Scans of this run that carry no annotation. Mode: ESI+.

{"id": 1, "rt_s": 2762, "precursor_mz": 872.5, "peakList": [[147.0, 53], [159.0, 55], [184.1, 96], [243.2, 53], [272.0, 53], [286.9, 65], [294.9, 57], [362.9, 75], [465.9, 66], [542.6, 53], [550.4, 61], [563.0, 57], [585.0, 52], [693.5, 57], [726.6, 64], [739.5, 51], [750.6, 70], [778.5, 60], [802.6, 52], [804.6, 78], [805.5, 70], [808.5, 76], [831.6, 54], [848.5, 57], [870.5, 53], [870.5, 63], [872.5, 100], [872.7, 63]]}

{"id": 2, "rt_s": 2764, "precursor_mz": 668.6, "peakList": [[283.3, 21], [311.3, 21], [337.2, 27], [353.1, 33], [430.9, 20], [499.0, 22], [535.2, 30], [538.4, 37], [553.3, 26], [600.3, 23], [601.5, 20], [603.4, 23], [608.6, 30], [621.2, 19], [623.4, 21], [632.4, 22], [634.3, 26], [641.1, 23], [650.4, 22], [653.6, 35], [665.4, 24], [665.5, 29], [665.6, 21], [666.6, 21], [666.6, 21], [666.7, 32], [668.6, 100], [668.7, 21]]}

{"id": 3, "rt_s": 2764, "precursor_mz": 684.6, "peakList": [[118.7, 48], [149.1, 41], [151.0, 49], [164.0, 38], [184.1, 38], [237.2, 42], [252.3, 55], [325.9, 37], [379.3, 40], [382.2, 52], [545.5, 36], [547.5, 77], [563.3, 44], [570.3, 39], [586.5, 39], [615.3, 42], [615.5, 40], [617.5, 46], [618.5, 38], [642.6, 42], [643.4, 37], [648.9, 44], [651.9, 39], [655.5, 38], [661.3, 43], [680.9, 37], [682.6, 38], [684.6, 100]]}

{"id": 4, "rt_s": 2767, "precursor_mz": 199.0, "peakList": [[51.9, 6], [72.2, 20], [131.0, 23], [140.6, 35], [149.0, 92], [149.0, 22], [149.9, 25], [151.0, 23], [159.0, 16], [159.0, 50], [159.1, 16], [161.0, 34], [179.0, 52], [185.1, 25], [199.0, 100], [199.1, 22], [199.2, 20], [199.3, 15]]}

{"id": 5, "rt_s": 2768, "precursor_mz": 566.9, "peakList": [[91.0, 22], [120.5, 25], [135.0, 40], [150.9, 23], [157.8, 23], [159.0, 55], [226.9, 100], [277.1, 17], [281.3, 27], [282.3, 24], [294.9, 25], [310.3, 21], [326.3, 24], [362.9, 43], [366.3, 23], [425.4, 17], [430.9, 44], [431.0, 23], [431.6, 18], [432.3, 23], [491.8, 18], [497.4, 24], [527.3, 32], [563.4, 19], [564.6, 29], [565.4, 25], [566.6, 17], [567.2, 38]]}

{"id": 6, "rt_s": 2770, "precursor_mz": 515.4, "peakList": [[139.7, 26], [171.1, 17], [199.0, 23], [199.1, 25], [209.1, 21], [211.9, 16], [226.2, 24], [242.9, 16], [313.6, 17], [322.4, 18], [330.9, 28], [352.3, 20], [379.3, 27], [380.3, 20], [419.3, 18], [426.8, 17], [444.3, 24], [447.3, 26], [455.3, 17], [480.8, 15], [481.3, 20], [509.7, 15], [512.4, 20], [513.1, 15], [513.3, 38], [513.4, 34], [515.0, 21], [515.4, 100]]}

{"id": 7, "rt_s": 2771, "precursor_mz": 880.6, "peakList": [[45.3, 40], [99.2, 48], [137.1, 44], [147.0, 46], [184.1, 72], [218.9, 45], [226.9, 44], [271.0, 77], [293.6, 43], [352.2, 47], [627.6, 40], [691.6, 43], [695.5, 100], [696.5, 70], [697.5, 42], [725.5, 59], [725.6, 45], [726.6, 77], [793.5, 50], [809.0, 44], [809.7, 92], [810.6, 53], [818.5, 41], [823.4, 47], [828.6, 40], [843.5, 42], [878.6, 43], [880.6, 52]]}

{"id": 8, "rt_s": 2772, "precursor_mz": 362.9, "peakList": [[75.0, 66], [99.5, 61], [145.6, 8], [159.0, 92], [161.0, 16], [163.3, 8], [166.3, 65], [184.1, 68], [227.0, 100], [227.0, 51], [305.2, 59], [360.3, 55], [360.4, 49], [361.2, 39], [361.2, 38], [361.3, 30], [361.3, 41], [363.2, 57], [363.2, 55], [363.3, 43]]}

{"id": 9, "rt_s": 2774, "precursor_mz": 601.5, "peakList": [[71.0, 18], [208.9, 15], [213.0, 20], [230.0, 21], [327.2, 15], [350.2, 22], [357.2, 19], [418.9, 23], [456.7, 17], [463.2, 20], [465.2, 18], [466.2, 20], [516.4, 17], [539.4, 20], [563.3, 15], [569.9, 17], [572.3, 22], [577.3, 25], [587.4, 15], [597.6, 16], [598.4, 18], [598.9, 19], [599.4, 18], [599.4, 17], [599.5, 17], [601.4, 16], [601.5, 100], [601.5, 17]]}

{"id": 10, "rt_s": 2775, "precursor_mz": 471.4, "peakList": [[100.9, 2], [121.0, 16], [135.0, 13], [153.0, 13], [153.8, 2], [172.1, 18], [266.0, 24], [300.4, 14], [341.2, 2], [362.2, 13], [373.3, 12], [380.3, 14], [391.3, 18], [401.3, 15], [413.3, 11], [453.3, 15], [468.3, 16], [468.9, 10], [469.4, 21], [469.5, 12], [471.0, 24], [471.3, 26], [471.4, 100], [471.5, 5]]}

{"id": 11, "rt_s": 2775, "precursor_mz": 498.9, "peakList": [[108.1, 24], [138.0, 38], [159.0, 43], [187.1, 22], [217.1, 25], [226.9, 26], [226.9, 46], [228.0, 31], [241.1, 26], [270.3, 27], [324.4, 24], [362.9, 18], [365.3, 29], [409.1, 19], [419.4, 18], [429.1, 26], [430.9, 18], [433.3, 16], [434.9, 19], [456.3, 17], [457.3, 24], [481.3, 18], [495.9, 17], [496.4, 22], [496.8, 21], [497.2, 18], [497.4, 100], [498.9, 42]]}

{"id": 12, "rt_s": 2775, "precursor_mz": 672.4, "peakList": [[51.8, 17], [150.0, 14], [184.1, 45], [227.0, 18], [266.0, 15], [284.3, 13], [341.3, 14], [342.0, 21], [362.9, 13], [394.1, 13], [425.2, 18], [430.0, 13], [495.5, 15], [502.9, 22], [529.5, 15], [557.4, 13], [603.5, 15], [660.3, 14], [668.6, 18], [668.7, 15], [669.5, 19], [669.6, 26], [670.4, 15], [670.5, 18], [670.6, 34], [670.9, 18], [672.4, 100], [672.6, 17]]}

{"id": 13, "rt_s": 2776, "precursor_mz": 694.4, "peakList": [[82.5, 23], [176.3, 22], [184.1, 21], [184.1, 40], [185.1, 23], [203.2, 21], [221.1, 23], [308.2, 22], [361.3, 48], [421.2, 26], [438.3, 25], [488.9, 21], [492.2, 21], [514.5, 21], [556.0, 23], [562.3, 22], [571.4, 22], [638.4, 22], [677.3, 23], [690.2, 25], [690.5, 26], [691.4, 22], [691.5, 51], [692.0, 23], [692.5, 24], [692.5, 38], [692.6, 35], [694.4, 100]]}

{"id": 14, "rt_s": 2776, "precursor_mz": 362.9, "peakList": [[47.4, 15], [56.3, 33], [91.0, 41], [103.4, 29], [110.0, 33], [159.0, 100], [161.7, 13], [165.1, 15], [227.0, 56], [230.0, 5], [242.2, 33], [250.4, 37], [274.3, 37], [278.9, 28], [287.1, 16], [288.1, 33], [300.3, 45], [360.2, 38], [360.3, 38], [360.7, 40], [361.2, 39], [361.2, 28], [361.3, 25], [363.2, 19], [363.2, 47]]}

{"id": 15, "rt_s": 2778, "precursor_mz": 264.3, "peakList": [[98.6, 11], [126.2, 84], [127.9, 54], [130.0, 100], [161.1, 84], [199.1, 51], [200.1, 60], [209.1, 67], [224.9, 77], [235.2, 84], [252.9, 63], [262.1, 47], [264.1, 77]]}

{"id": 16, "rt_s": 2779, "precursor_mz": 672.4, "peakList": [[128.3, 8], [184.1, 30], [199.0, 8], [266.0, 7], [332.1, 7], [401.9, 8], [498.9, 7], [602.3, 10], [603.5, 8], [635.6, 8], [636.9, 7], [639.5, 10], [641.3, 8], [641.9, 9], [668.5, 9], [668.6, 9], [669.4, 7], [669.5, 9], [669.6, 12], [669.9, 8], [670.0, 9], [670.5, 15], [670.6, 12], [670.9, 10], [672.3, 8], [672.4, 100], [672.5, 8], [672.6, 7]]}

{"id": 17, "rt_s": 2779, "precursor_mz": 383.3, "peakList": [[145.0, 25], [150.9, 6], [184.1, 15], [194.3, 10], [247.1, 14], [260.8, 18], [284.5, 7], [315.2, 18], [333.8, 27], [340.4, 14], [347.5, 18], [369.3, 16], [375.6, 20], [380.3, 6], [380.4, 6], [381.3, 14], [381.3, 94], [381.4, 23], [381.6, 9], [381.7, 22], [383.2, 19], [383.3, 19], [383.3, 100], [383.4, 18]]}

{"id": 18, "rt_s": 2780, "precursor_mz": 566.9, "peakList": [[85.5, 34], [144.9, 37], [148.9, 34], [159.0, 30], [213.1, 32], [227.0, 100], [228.9, 27], [230.2, 33], [241.0, 35], [252.3, 31], [294.9, 27], [297.0, 29], [298.9, 28], [320.2, 28], [320.5, 27], [362.9, 50], [369.1, 31], [389.3, 28], [430.9, 40], [431.9, 29], [497.2, 33], [497.4, 28], [499.4, 29], [532.4, 37], [564.5, 37], [565.4, 29], [566.7, 46], [567.3, 28]]}

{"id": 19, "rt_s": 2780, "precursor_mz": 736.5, "peakList": [[147.0, 47], [184.1, 58], [212.2, 43], [262.9, 42], [271.0, 47], [279.3, 42], [329.3, 39], [362.9, 40], [379.3, 39], [457.2, 49], [464.9, 39], [540.5, 55], [542.5, 46], [557.5, 39], [558.5, 41], [573.5, 79], [595.5, 43], [597.5, 60], [598.5, 46], [599.5, 44], [601.6, 45], [645.7, 43], [672.4, 73], [699.5, 39], [725.5, 52], [733.6, 100], [736.5, 57], [736.6, 46]]}

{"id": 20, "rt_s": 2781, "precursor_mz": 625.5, "peakList": [[147.0, 26], [157.7, 20], [226.9, 18], [237.2, 17], [257.1, 18], [264.3, 17], [283.2, 15], [340.4, 16], [352.9, 16], [410.3, 20], [425.4, 16], [491.3, 28], [493.4, 20], [497.4, 25], [498.4, 15], [567.3, 21], [568.3, 17], [590.3, 21], [591.4, 21], [591.9, 19], [592.4, 16], [605.3, 21], [609.5, 15], [623.4, 77], [623.5, 23], [625.2, 15], [625.5, 100], [625.6, 16]]}

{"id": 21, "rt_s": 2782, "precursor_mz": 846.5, "peakList": [[130.0, 17], [147.0, 100], [163.0, 21], [184.1, 18], [221.2, 21], [266.0, 18], [294.9, 20], [352.9, 25], [417.3, 21], [430.9, 31], [431.0, 23], [595.5, 20], [666.5, 24], [669.5, 49], [719.5, 26], [725.5, 20], [769.3, 18], [778.5, 37], [779.5, 45], [793.5, 25], [794.5, 19], [828.5, 24], [831.6, 18], [833.6, 21], [835.7, 22], [844.6, 32], [846.5, 76], [846.9, 19]]}

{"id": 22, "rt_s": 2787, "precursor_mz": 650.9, "peakList": [[159.0, 24], [168.0, 31], [169.1, 23], [197.4, 18], [227.0, 44], [243.9, 30], [294.9, 51], [362.9, 32], [399.0, 25], [415.6, 26], [437.2, 21], [519.4, 19], [522.1, 28], [529.2, 20], [542.5, 46], [557.8, 21], [567.1, 20], [616.8, 25], [617.4, 20], [646.5, 35], [647.1, 20], [647.4, 27], [647.5, 21], [647.5, 25], [647.6, 20], [648.5, 36], [650.9, 100], [651.2, 36]]}

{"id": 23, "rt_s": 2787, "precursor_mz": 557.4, "peakList": [[130.0, 16], [142.9, 10], [159.0, 17], [227.0, 14], [280.9, 12], [355.9, 15], [376.9, 11], [381.3, 12], [381.5, 15], [426.3, 17], [434.1, 12], [465.6, 16], [473.3, 14], [492.3, 15], [499.1, 22], [550.5, 15], [553.4, 17], [554.3, 13], [554.4, 19], [554.5, 13], [554.5, 12], [554.6, 14], [554.9, 17], [555.3, 11], [555.4, 11], [555.7, 17], [557.4, 15], [557.4, 100]]}

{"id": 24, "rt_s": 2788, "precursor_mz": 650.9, "peakList": [[227.0, 38], [250.2, 15], [262.3, 18], [302.3, 15], [310.9, 18], [318.7, 21], [351.2, 15], [379.3, 35], [380.3, 15], [420.8, 14], [467.3, 22], [518.4, 14], [519.8, 16], [550.9, 13], [562.4, 15], [583.3, 17], [597.3, 16], [614.4, 15], [621.4, 15], [644.8, 19], [647.4, 18], [647.5, 15], [648.5, 13], [648.6, 17], [648.8, 18], [650.9, 100], [651.1, 18], [651.3, 24]]}

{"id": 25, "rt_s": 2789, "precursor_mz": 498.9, "peakList": [[101.2, 19], [159.0, 22], [225.1, 19], [227.0, 100], [229.3, 7], [321.7, 16], [361.3, 21], [361.4, 17], [362.9, 32], [363.0, 24], [364.9, 21], [366.3, 15], [377.1, 21], [430.9, 20], [433.2, 13], [433.3, 12], [456.3, 17], [467.3, 21], [479.8, 17], [495.8, 28], [496.3, 29], [496.4, 11], [496.8, 21], [497.2, 10], [497.4, 10], [497.4, 18]]}

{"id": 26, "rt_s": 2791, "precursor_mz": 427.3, "peakList": [[92.6, 27], [97.1, 20], [150.0, 30], [151.2, 14], [159.0, 100], [196.3, 26], [227.0, 75], [227.9, 10], [228.5, 13], [229.7, 18], [267.1, 27], [294.9, 24], [320.0, 20], [337.6, 19], [360.2, 14], [362.9, 18], [375.2, 6], [382.4, 18], [397.2, 14], [414.2, 7], [425.2, 7], [425.3, 21], [425.4, 31], [427.2, 20], [427.3, 48], [427.3, 82], [427.4, 50]]}

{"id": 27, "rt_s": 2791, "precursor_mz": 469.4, "peakList": [[130.0, 24], [146.1, 28], [227.0, 14], [266.0, 31], [271.8, 21], [289.9, 16], [295.3, 22], [298.8, 25], [321.3, 18], [330.2, 23], [359.2, 21], [364.3, 28], [374.8, 28], [385.4, 29], [386.7, 5], [401.3, 23], [403.3, 16], [414.4, 24], [425.3, 24], [427.3, 21], [463.7, 4], [466.3, 38], [467.3, 28], [467.3, 33], [467.4, 23], [469.3, 29], [469.4, 100], [469.5, 32]]}

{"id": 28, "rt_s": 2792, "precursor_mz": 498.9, "peakList": [[88.0, 41], [91.0, 30], [117.5, 31], [126.1, 35], [159.0, 69], [159.1, 18], [160.0, 27], [189.2, 42], [215.3, 37], [227.0, 100], [294.9, 17], [325.3, 29], [331.2, 31], [361.3, 18], [362.9, 25], [371.2, 17], [456.1, 16], [456.3, 25], [461.5, 34], [463.3, 31], [487.7, 37], [495.8, 34], [496.3, 31], [496.4, 28], [497.3, 25], [497.4, 44], [499.0, 47], [499.2, 29]]}

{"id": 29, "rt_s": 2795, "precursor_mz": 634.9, "peakList": [[69.0, 23], [96.3, 24], [146.5, 38], [159.0, 33], [177.0, 40], [226.9, 100], [262.2, 22], [277.1, 21], [283.3, 27], [331.0, 23], [362.9, 66], [430.2, 23], [430.9, 41], [485.4, 23], [497.3, 23], [564.5, 25], [566.6, 25], [572.4, 20], [588.9, 20], [598.4, 21], [598.9, 26], [618.6, 27], [631.4, 47], [631.5, 48], [632.4, 33], [633.1, 24], [633.2, 31], [634.5, 22]]}

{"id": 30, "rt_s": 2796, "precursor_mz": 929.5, "peakList": [[135.0, 23], [208.0, 25], [226.9, 28], [542.5, 33], [543.5, 24], [624.9, 27], [664.5, 30], [666.4, 24], [666.4, 22], [666.5, 80], [666.5, 22], [668.5, 31], [701.0, 22], [703.8, 23], [725.6, 100], [725.7, 23], [726.6, 69], [727.6, 33], [779.5, 24], [793.5, 68], [794.5, 70], [795.5, 23], [837.5, 32], [861.5, 34], [923.8, 23], [927.6, 30], [929.5, 26], [929.5, 39]]}

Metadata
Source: Mus musculus
Mass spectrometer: maXis
Study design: Mass spectrometry of mouse samples from a maternal immune stimulation model of autism. Samples cover feces, intestine, cecum, brain and serum, plus plant feed and control runs.
Material: intestine
Data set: Autism MIA mouse model 20140808
Tags: proteomics
